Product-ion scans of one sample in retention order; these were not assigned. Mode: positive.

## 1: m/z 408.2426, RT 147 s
m_z = { 86.0951, 103.1224, 128.1064, 164.1063, 168.1013, 194.1163, 196.1331, 197.1336, 210.1132, 212.1274, 213.1298, 230.1376, 231.1415, 245.1843, 248.1495, 323.1955, 324.1998, 325.2089, 353.2066, 354.2083, 371.2169, 372.2207, 373.2222, 389.2272, 390.2301, 408.2409 };
RelativeIntensity = { 17, 4, 4, 17, 4, 8, 14, 3, 5, 21, 3, 69, 8, 21, 4, 74, 16, 4, 18, 3, 100, 22, 3, 74, 17, 12 };

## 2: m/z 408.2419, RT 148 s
m_z = { 86.0960, 128.1055, 164.1063, 168.1004, 194.1175, 196.1338, 200.1271, 210.1129, 212.1277, 213.1293, 230.1380, 231.1412, 245.1842, 248.1467, 258.1330, 277.1898, 323.1959, 324.1989, 325.2034, 353.2050, 354.2074, 371.2166, 372.2211, 373.2246, 389.2273, 390.2311, 408.2422 };
RelativeIntensity = { 15, 4, 20, 6, 11, 12, 3, 10, 28, 4, 71, 7, 19, 5, 5, 6, 87, 16, 5, 13, 4, 100, 25, 4, 70, 18, 20 };

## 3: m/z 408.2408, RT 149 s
m_z = { 86.0950, 164.1064, 168.1021, 194.1170, 196.1324, 210.1127, 212.1273, 230.1380, 231.1414, 245.1856, 248.1496, 277.1902, 323.1963, 324.1990, 325.2059, 353.2064, 371.2171, 372.2195, 373.2249, 389.2283, 390.2313, 408.2424 };
RelativeIntensity = { 11, 15, 4, 4, 9, 7, 13, 41, 7, 20, 5, 5, 79, 16, 3, 12, 100, 23, 3, 65, 14, 16 };

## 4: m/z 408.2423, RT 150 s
m_z = { 86.0962, 103.1221, 128.1062, 164.1065, 194.1185, 196.1317, 210.1097, 212.1279, 230.1377, 231.1396, 245.1843, 246.1889, 248.1479, 258.1338, 277.1888, 323.1962, 324.2001, 325.2040, 353.2070, 371.2176, 372.2214, 389.2277, 390.2302, 408.2407 };
RelativeIntensity = { 10, 4, 4, 18, 3, 6, 6, 15, 39, 5, 16, 6, 4, 3, 3, 80, 15, 4, 10, 100, 23, 59, 15, 15 };

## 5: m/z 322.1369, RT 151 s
m_z = { 84.0462, 84.0794, 112.0747, 120.0790, 122.0722, 124.0745, 130.0898, 133.0617, 136.0770, 138.0897, 143.0722, 156.1397, 158.0841, 160.0657, 160.1259, 160.1498, 161.1295, 164.1049, 166.0662, 167.0820, 169.1332, 181.0933, 183.0707, 185.0884, 201.1243, 210.1114, 243.1535, 251.1004, 253.1225, 263.1593, 269.1081, 277.1722, 291.1567, 298.1179, 305.0765, 322.1354 };
RelativeIntensity = { 4, 7, 4, 14, 4, 4, 4, 4, 3, 6, 3, 5, 4, 3, 3, 3, 3, 5, 4, 3, 4, 12, 3, 7, 3, 4, 3, 12, 3, 6, 4, 3, 3, 3, 4, 100 };

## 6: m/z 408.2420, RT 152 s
m_z = { 86.0960, 164.1066, 168.1011, 194.1165, 196.1322, 210.1129, 212.1273, 230.1377, 231.1418, 245.1846, 277.1910, 323.1956, 324.1999, 325.2061, 353.2076, 371.2174, 372.2212, 373.2234, 389.2274, 390.2313, 408.2424 };
RelativeIntensity = { 8, 12, 4, 4, 11, 6, 13, 36, 4, 22, 4, 72, 14, 4, 13, 100, 24, 4, 58, 12, 12 };

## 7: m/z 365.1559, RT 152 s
m_z = { 305.1555, 306.1617, 363.1615, 365.1561 };
RelativeIntensity = { 20, 4, 100, 67 };

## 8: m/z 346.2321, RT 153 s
m_z = { 89.0588, 133.0852, 134.0884, 177.1106, 221.1369, 239.1454, 283.1740, 327.2006, 328.2036, 329.2058, 344.2274 };
RelativeIntensity = { 38, 44, 3, 20, 3, 4, 3, 100, 28, 5, 7 };

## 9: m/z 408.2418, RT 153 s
m_z = { 86.0957, 128.1064, 164.1060, 168.1015, 194.1170, 196.1323, 210.1113, 212.1269, 230.1380, 231.1411, 245.1853, 277.1898, 323.1964, 324.1996, 325.2074, 353.2055, 371.2173, 372.2207, 373.2240, 389.2278, 390.2312, 408.2417 };
RelativeIntensity = { 10, 3, 11, 4, 4, 10, 6, 13, 33, 5, 19, 3, 69, 16, 4, 12, 100, 22, 3, 52, 13, 11 };

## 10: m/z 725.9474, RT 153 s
m_z = { 217.1185, 218.1160, 281.1167, 282.1103, 330.8994, 334.8997, 341.9010, 357.1311, 357.9133, 358.8954, 384.9139, 387.9272, 389.2277, 399.9251, 406.2342, 407.2365, 408.9326, 420.9374, 432.9351, 446.9550, 449.9631, 461.9553, 506.9756, 523.9954, 525.0036, 525.9963, 598.0323, 599.0382, 600.0377, 639.3160, 669.3102, 704.3299, 707.9320, 722.3455, 723.3082, 725.9468 };
RelativeIntensity = { 16, 6, 4, 4, 5, 4, 4, 4, 7, 22, 4, 9, 4, 7, 5, 9, 4, 6, 26, 8, 5, 6, 16, 28, 7, 4, 100, 21, 9, 5, 5, 8, 7, 6, 5, 40 };

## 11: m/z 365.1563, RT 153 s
m_z = { 305.1578, 363.1626, 365.1584 };
RelativeIntensity = { 14, 100, 16 };

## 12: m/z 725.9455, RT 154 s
m_z = { 217.1190, 218.1203, 219.9891, 277.0885, 281.1060, 321.1169, 323.1942, 330.1376, 340.1155, 357.1283, 357.9076, 358.8972, 387.9246, 407.2472, 432.9304, 435.9436, 446.9392, 450.9621, 452.1986, 461.9696, 489.2292, 506.9712, 523.9959, 598.0353, 599.0390, 600.0361, 668.3208, 669.3223, 705.3264, 706.3583, 708.9394, 722.1871, 722.3477, 723.3381, 724.3454, 725.9538 };
RelativeIntensity = { 24, 11, 5, 6, 6, 5, 9, 5, 6, 7, 9, 11, 6, 7, 26, 5, 8, 5, 14, 5, 9, 24, 17, 100, 23, 6, 12, 7, 12, 7, 7, 5, 21, 6, 5, 27 };

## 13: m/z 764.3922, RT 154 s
m_z = { 164.1078, 182.0903, 196.1349, 222.1400, 230.1386, 245.1824, 323.1962, 324.2016, 353.2071, 354.2105, 371.2184, 372.2202, 389.2269, 390.2331, 394.8496, 402.2388, 407.2383, 407.2888, 408.2418, 409.2442, 495.6949 };
RelativeIntensity = { 9, 3, 7, 3, 16, 5, 39, 14, 6, 4, 46, 4, 36, 5, 3, 3, 100, 4, 25, 7, 3 };

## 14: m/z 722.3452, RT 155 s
m_z = { 102.0675, 140.0697, 213.0858, 217.1159, 267.1021, 281.1025, 311.1232, 311.2044, 339.1137, 345.1183, 347.1497, 357.1297, 358.8977, 372.2228, 375.1358, 393.1513, 407.2371, 408.1784, 432.9391, 452.1971, 486.1995, 488.2251, 500.2482, 506.2410, 506.9712, 523.9996, 598.0381, 638.3045, 668.3054, 704.2797, 704.3419, 705.3315, 706.3459, 716.7607, 719.3412, 722.3453 };
RelativeIntensity = { 9, 10, 9, 52, 8, 16, 23, 9, 17, 8, 13, 20, 10, 9, 11, 10, 19, 10, 23, 20, 8, 12, 9, 16, 14, 17, 82, 9, 18, 21, 48, 30, 9, 8, 9, 100 };

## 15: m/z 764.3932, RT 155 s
m_z = { 103.1220, 116.0695, 144.1411, 159.0887, 164.1031, 196.1346, 208.0953, 210.1142, 212.1248, 217.0623, 230.1361, 238.0837, 245.1837, 301.1490, 323.1986, 324.2043, 325.1975, 326.7977, 371.2174, 372.2201, 389.2231, 390.2300, 407.2400, 408.0801, 408.2477, 409.1785, 410.1280, 429.2203, 440.2541, 511.1866, 523.1466, 523.1987, 648.2087, 663.1734, 762.2789, 762.3265 };
RelativeIntensity = { 4, 4, 5, 4, 5, 6, 5, 6, 12, 4, 12, 5, 12, 6, 45, 9, 5, 4, 55, 6, 16, 11, 100, 4, 17, 7, 4, 8, 4, 7, 5, 4, 6, 4, 7, 6 };

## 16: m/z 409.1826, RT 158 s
m_z = { 86.0957, 128.1063, 140.1064, 164.1062, 194.1185, 196.1334, 210.1120, 211.1118, 212.1281, 213.1331, 230.1378, 231.1439, 245.1862, 246.1932, 248.1518, 277.1901, 323.1522, 323.1958, 324.1985, 353.2074, 354.2121, 371.2178, 372.2205, 389.2295, 390.2341, 407.1872, 407.2389, 409.1839 };
RelativeIntensity = { 18, 4, 3, 23, 5, 8, 13, 3, 28, 4, 58, 8, 23, 3, 4, 6, 4, 100, 20, 18, 4, 83, 14, 44, 8, 5, 50, 41 };

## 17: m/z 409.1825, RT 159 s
m_z = { 86.0958, 132.0992, 164.1064, 170.1165, 194.1158, 196.1306, 210.1106, 211.1176, 212.1275, 213.1311, 230.1389, 231.1394, 240.1276, 245.1850, 248.1484, 257.1765, 258.1310, 276.1459, 293.1594, 323.1956, 324.1986, 325.2043, 349.1845, 350.1869, 353.2061, 354.2034, 371.1693, 371.2177, 372.2218, 373.2227, 389.2264, 390.2352, 407.1074, 407.1874, 407.2404, 409.1823 };
RelativeIntensity = { 11, 4, 30, 5, 10, 11, 16, 3, 23, 4, 49, 10, 3, 18, 4, 3, 7, 3, 4, 96, 30, 5, 9, 4, 14, 5, 4, 89, 25, 4, 56, 11, 5, 100, 55, 70 };

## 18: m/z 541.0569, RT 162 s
m_z = { 156.0110, 271.0304, 272.0341, 273.0297, 462.1593, 539.2657 };
RelativeIntensity = { 44, 100, 9, 7, 16, 5 };

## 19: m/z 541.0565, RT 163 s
m_z = { 86.0965, 108.0395, 116.0276, 156.0107, 156.0770, 157.0129, 173.0887, 183.0854, 229.1493, 269.0993, 271.0302, 272.0326, 273.0246, 436.1876, 462.1631, 462.2768, 463.1639, 493.1930, 539.2663 };
RelativeIntensity = { 5, 4, 4, 62, 3, 11, 3, 4, 4, 3, 100, 8, 9, 3, 11, 6, 4, 14, 14 };

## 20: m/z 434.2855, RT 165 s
m_z = { 89.0588, 133.0851, 177.1112, 221.1378, 415.2535, 416.2576, 417.2587, 432.2801 };
RelativeIntensity = { 30, 36, 22, 7, 100, 24, 5, 33 };

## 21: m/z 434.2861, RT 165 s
m_z = { 89.0589, 133.0847, 177.1109, 221.1368, 265.1639, 327.2005, 371.2263, 415.2531, 416.2567, 417.2598, 432.2796 };
RelativeIntensity = { 32, 38, 19, 6, 3, 3, 3, 100, 25, 5, 34 };

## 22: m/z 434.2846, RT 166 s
m_z = { 89.0590, 133.0850, 177.1111, 221.1375, 371.2268, 415.2535, 416.2570, 417.2589, 432.2801 };
RelativeIntensity = { 28, 36, 20, 7, 4, 100, 24, 5, 34 };

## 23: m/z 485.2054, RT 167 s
m_z = { 130.0626, 138.0586, 157.0768, 158.0582, 158.0806, 159.0881, 172.0383, 173.0740, 175.0870, 177.1083, 182.0788, 185.0662, 187.0876, 216.0900, 231.1050, 232.1038, 241.1258, 259.1269, 269.0857, 275.1393, 276.1344, 287.1056, 293.1308, 304.0947, 304.1292, 305.1330, 341.1387, 366.1056, 366.1446, 369.2203, 403.1873, 406.1442, 422.1446, 467.2003, 483.2787, 485.2008 };
RelativeIntensity = { 26, 24, 34, 15, 14, 25, 11, 13, 21, 11, 15, 19, 41, 18, 13, 14, 13, 12, 15, 13, 61, 12, 16, 19, 66, 28, 11, 19, 18, 13, 12, 12, 14, 11, 12, 100 };

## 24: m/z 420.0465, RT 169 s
m_z = { 89.0648, 95.0884, 116.0723, 116.9842, 121.0181, 125.0038, 126.0100, 127.0005, 139.0501, 140.9964, 151.0460, 156.0243, 171.0208, 175.0794, 180.0997, 186.1220, 187.1027, 189.1031, 209.1040, 213.0413, 213.1579, 217.0126, 241.0381, 259.0499, 263.0155, 281.1524, 285.1512, 301.1580, 314.1559, 400.1617, 401.1729, 404.0301, 404.2145, 418.1853, 418.2401, 420.0465 };
RelativeIntensity = { 5, 4, 6, 9, 5, 13, 42, 4, 33, 8, 5, 8, 5, 4, 9, 6, 4, 4, 4, 8, 4, 5, 25, 5, 10, 11, 4, 7, 4, 6, 6, 4, 4, 9, 5, 100 };

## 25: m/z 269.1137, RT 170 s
m_z = { 85.0641, 93.0610, 100.0835, 108.0390, 128.1053, 129.0988, 131.1129, 132.1007, 141.0223, 145.0759, 147.0462, 152.0556, 153.1083, 156.0114, 157.0724, 161.0608, 163.1243, 166.0536, 172.0758, 182.0603, 190.0439, 190.0652, 199.0885, 207.0523, 208.1488, 216.0873, 217.1227, 219.1549, 225.0877, 231.0539, 241.1627, 242.1974, 247.0987, 252.0527, 256.0547, 269.1148 };
RelativeIntensity = { 4, 5, 5, 5, 4, 6, 4, 9, 4, 4, 6, 6, 4, 6, 4, 12, 4, 4, 4, 6, 7, 7, 5, 8, 5, 5, 5, 5, 9, 8, 5, 4, 13, 4, 4, 100 };

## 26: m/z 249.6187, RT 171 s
m_z = { 89.0591, 92.0782, 105.0671, 109.0612, 117.0367, 119.0341, 120.0634, 120.0838, 139.0507, 145.0171, 145.0711, 152.0579, 161.0626, 163.0303, 171.0814, 176.1129, 181.0393, 181.0777, 183.0744, 187.0248, 188.0675, 189.0445, 196.0882, 202.2229, 205.0856, 207.0537, 218.0920, 227.1055, 230.1311, 231.0316, 233.0039, 233.0690, 235.0550, 236.0618, 241.0495, 247.0915 };
RelativeIntensity = { 5, 8, 6, 6, 5, 6, 5, 8, 16, 38, 5, 30, 15, 25, 9, 6, 16, 6, 26, 5, 11, 10, 28, 6, 11, 19, 8, 100, 10, 5, 5, 36, 8, 6, 5, 5 };

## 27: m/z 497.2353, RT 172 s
m_z = { 99.0454, 155.0704, 437.2326, 438.2437, 495.2408, 497.2364 };
RelativeIntensity = { 5, 3, 9, 3, 100, 96 };

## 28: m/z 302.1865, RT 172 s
m_z = { 75.0579, 86.0938, 87.0972, 98.0965, 116.0738, 118.0925, 120.0473, 120.0798, 126.0123, 128.1093, 128.1257, 130.0637, 132.1001, 143.1166, 144.1189, 157.1328, 158.1359, 177.0570, 187.0070, 192.0996, 210.1018, 228.1577, 231.1156, 240.8712, 242.0409, 248.1945, 250.1202, 263.1254, 269.1730, 272.1379, 284.1685, 285.1733, 287.1459, 300.1016, 300.1685, 302.1856 };
RelativeIntensity = { 6, 35, 7, 21, 17, 7, 7, 7, 6, 10, 7, 12, 22, 23, 9, 49, 11, 8, 7, 6, 8, 7, 7, 7, 7, 7, 7, 7, 7, 7, 21, 7, 6, 6, 10, 100 };

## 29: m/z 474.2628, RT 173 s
m_z = { 87.0437, 89.0592, 103.0388, 133.0849, 177.1101, 221.1381, 415.2505, 459.2781, 460.2837 };
RelativeIntensity = { 5, 43, 5, 45, 19, 7, 4, 100, 16 };

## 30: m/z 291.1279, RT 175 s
m_z = { 100.0769, 129.1248, 130.0401, 135.0952, 135.1144, 137.0459, 139.0503, 144.0456, 144.1030, 145.0165, 145.0511, 151.1200, 161.0649, 166.0512, 173.1057, 174.0732, 181.0397, 181.0620, 189.0394, 190.0602, 195.0727, 195.1391, 203.0742, 206.9685, 207.0555, 225.0902, 226.0891, 233.0710, 235.0881, 247.1014, 249.1019, 251.0774, 269.1170, 277.0951, 282.1359, 291.1264 };
RelativeIntensity = { 3, 3, 5, 2, 2, 3, 9, 3, 4, 4, 3, 2, 4, 3, 2, 2, 4, 2, 3, 2, 2, 2, 2, 2, 4, 6, 2, 7, 2, 10, 3, 5, 19, 3, 2, 100 };

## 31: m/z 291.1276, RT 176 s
m_z = { 86.0941, 92.0558, 123.1229, 126.0434, 128.0302, 130.0849, 139.0474, 142.1220, 144.1003, 145.0150, 147.0474, 155.0436, 160.0604, 160.0765, 161.0632, 174.0738, 203.0656, 217.0490, 217.0647, 223.1601, 233.0709, 236.0975, 238.0971, 247.0962, 247.2173, 248.1064, 249.1011, 251.0739, 253.1351, 264.1193, 266.9977, 269.1156, 277.1037, 278.0941, 286.9745, 291.1279 };
RelativeIntensity = { 4, 2, 2, 2, 2, 2, 3, 2, 2, 6, 2, 2, 2, 2, 2, 5, 4, 2, 2, 2, 2, 2, 3, 6, 3, 2, 2, 4, 2, 2, 2, 11, 4, 2, 2, 100 };

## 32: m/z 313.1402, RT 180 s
m_z = { 89.0643, 98.0978, 139.0516, 141.0460, 147.0523, 151.0875, 155.1130, 160.0557, 161.0655, 163.0280, 169.0946, 179.0819, 182.0691, 183.0775, 188.0703, 203.0758, 204.0846, 207.0528, 221.1371, 225.0906, 233.0694, 235.0940, 238.0977, 238.9433, 247.1085, 251.0809, 252.1231, 259.0801, 260.1091, 266.1469, 269.1108, 277.0941, 291.1286, 294.1074, 301.1363, 313.1408 };
RelativeIntensity = { 4, 2, 5, 3, 3, 2, 2, 2, 5, 3, 2, 2, 5, 4, 3, 2, 4, 8, 2, 2, 3, 2, 2, 2, 3, 4, 2, 3, 5, 3, 6, 6, 24, 2, 2, 100 };

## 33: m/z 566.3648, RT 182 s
m_z = { 87.0430, 89.0591, 133.0851, 177.1114, 221.1370, 265.1642, 547.3326, 548.3360, 549.3375, 564.3591, 566.3651 };
RelativeIntensity = { 3, 28, 30, 14, 4, 3, 65, 14, 3, 100, 6 };

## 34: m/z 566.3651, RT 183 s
m_z = { 89.0590, 133.0846, 177.1107, 221.1361, 547.3320, 548.3341, 549.3391, 564.3586, 566.3622 };
RelativeIntensity = { 32, 31, 15, 6, 64, 17, 4, 100, 5 };

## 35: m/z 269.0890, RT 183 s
m_z = { 81.0646, 86.0986, 102.0922, 109.0979, 119.0497, 120.0769, 126.0940, 130.0451, 132.0544, 133.0749, 137.0646, 148.0227, 151.0457, 152.0674, 155.0782, 156.0832, 167.0699, 168.0802, 177.1071, 181.0715, 182.0812, 185.1050, 188.1135, 195.0886, 195.1108, 203.0974, 221.1090, 222.1270, 223.0729, 223.1349, 225.0853, 225.1733, 251.1373, 252.1669, 263.0999, 269.0902 };
RelativeIntensity = { 4, 4, 5, 6, 5, 5, 4, 4, 4, 4, 4, 5, 5, 6, 6, 4, 6, 5, 5, 6, 6, 4, 3, 3, 3, 6, 4, 3, 5, 5, 4, 7, 4, 4, 4, 100 };

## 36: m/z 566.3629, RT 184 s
m_z = { 87.0428, 89.0589, 133.0854, 177.1114, 221.1381, 547.3321, 548.3376, 549.3381, 564.3589, 566.3617 };
RelativeIntensity = { 3, 32, 33, 16, 5, 69, 17, 4, 100, 6 };

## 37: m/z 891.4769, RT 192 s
m_z = { 89.0599, 111.0424, 133.0817, 199.0981, 243.1243, 251.1024, 253.1962, 263.0278, 271.2082, 317.1115, 331.1651, 335.0881, 345.1412, 348.2516, 357.1452, 376.2131, 377.1288, 386.2254, 397.1526, 466.2953, 531.1722, 565.2849, 695.7884, 730.5150, 760.3632, 773.3037, 803.4355, 814.4634, 829.5039, 847.3663, 870.5028, 887.4415, 887.5232, 888.5391, 889.5183, 891.4759 };
RelativeIntensity = { 1, 1, 2, 1, 1, 1, 1, 1, 1, 1, 1, 1, 1, 3, 1, 1, 1, 1, 1, 1, 1, 1, 1, 1, 1, 1, 1, 1, 1, 1, 1, 1, 4, 4, 1, 100 };

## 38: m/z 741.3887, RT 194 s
m_z = { 89.0592, 133.0834, 134.0888, 721.4135, 737.4413, 738.4348, 739.4407, 741.3885 };
RelativeIntensity = { 1, 1, 1, 1, 2, 2, 1, 100 };

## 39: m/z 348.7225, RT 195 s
m_z = { 80.0548, 83.0483, 87.0450, 89.0594, 90.0637, 102.0684, 110.0663, 124.0803, 131.0665, 133.0850, 144.0765, 146.0905, 155.0968, 164.1075, 165.0784, 166.0893, 168.1060, 176.0899, 177.1108, 178.1187, 188.1034, 199.1233, 210.1168, 219.1191, 221.1374, 239.1526, 243.1362, 265.1674, 283.1870, 303.1348, 327.2053, 329.2213, 340.0485, 340.2083, 340.7168, 347.1712 };
RelativeIntensity = { 13, 5, 4, 100, 4, 9, 4, 15, 3, 71, 19, 10, 21, 3, 3, 21, 11, 3, 42, 7, 9, 11, 7, 6, 21, 4, 4, 4, 3, 4, 4, 3, 4, 13, 4, 4 };

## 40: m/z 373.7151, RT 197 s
m_z = { 87.0442, 89.0592, 90.0618, 115.0739, 122.0630, 133.0852, 134.0885, 144.0760, 166.0901, 167.0903, 170.0591, 171.0590, 175.0917, 177.1107, 180.1012, 188.1025, 210.1147, 213.1222, 217.1060, 221.1395, 232.1293, 283.1826, 301.1540, 309.1923, 349.1802 };
RelativeIntensity = { 4, 100, 6, 4, 3, 70, 9, 67, 62, 4, 21, 4, 6, 31, 4, 34, 14, 3, 3, 13, 9, 4, 4, 4, 4 };

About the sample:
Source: Homo sapiens
Instrument: maXis
Study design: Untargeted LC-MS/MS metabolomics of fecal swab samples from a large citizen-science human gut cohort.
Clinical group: unhealthy (not otherwise specified)
Extract: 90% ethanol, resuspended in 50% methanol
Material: feces
Title: AmericanGut3K dataset
